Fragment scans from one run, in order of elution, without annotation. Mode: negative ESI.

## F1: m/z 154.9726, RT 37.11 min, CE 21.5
<peaks>
58.990: 11
60.986: 27
68.994: 17
112.984: 100
</peaks>

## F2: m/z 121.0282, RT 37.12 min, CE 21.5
<peaks>
68.982: 64
94.028: 3
97.266: 6
121.028: 100
</peaks>

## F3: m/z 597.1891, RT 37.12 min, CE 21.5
<peaks>
70.970: 9
100.932: 16
112.984: 13
115.919: 44
158.974: 100
</peaks>

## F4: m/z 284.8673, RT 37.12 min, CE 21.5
<peaks>
71.018: 15
112.984: 14
158.889: 13
252.877: 100
252.903: 6
</peaks>

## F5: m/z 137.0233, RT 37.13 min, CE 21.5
<peaks>
93.033: 81
93.044: 29
108.020: 21
129.863: 9
137.024: 100
</peaks>

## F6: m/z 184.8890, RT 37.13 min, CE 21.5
<peaks>
123.081: 5
140.899: 67
141.091: 38
156.894: 100
184.888: 20
</peaks>

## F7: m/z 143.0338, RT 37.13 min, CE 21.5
<peaks>
61.987: 85
75.007: 85
99.044: 100
100.852: 75
</peaks>

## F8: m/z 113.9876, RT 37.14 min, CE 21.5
<peaks>
59.049: 4
68.994: 100
69.998: 79
113.988: 17
</peaks>

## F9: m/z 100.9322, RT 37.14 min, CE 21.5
<peaks>
99.924: 35
100.925: 61
100.932: 100
100.945: 55
</peaks>

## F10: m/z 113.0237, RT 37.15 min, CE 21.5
<peaks>
68.994: 100
</peaks>

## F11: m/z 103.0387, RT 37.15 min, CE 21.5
<peaks>
57.033: 100
58.080: 5
59.012: 5
59.049: 24
103.039: 18
</peaks>

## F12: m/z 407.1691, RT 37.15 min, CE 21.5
<peaks>
68.994: 8
112.984: 100
</peaks>

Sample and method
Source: Solanum lycopersicum
Mass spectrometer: Thermo Q Exactive Plus Orbitrap
Preparation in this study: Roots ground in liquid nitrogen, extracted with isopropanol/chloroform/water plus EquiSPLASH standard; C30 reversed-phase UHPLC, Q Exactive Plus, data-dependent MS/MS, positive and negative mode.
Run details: treatment: hypoxia (48 h waterlogging); material: roots; method: C30 reversed phase, negative mode; extract: isopropanol/chloroform/methanol lipid extraction; strain: Moneymaker
Project: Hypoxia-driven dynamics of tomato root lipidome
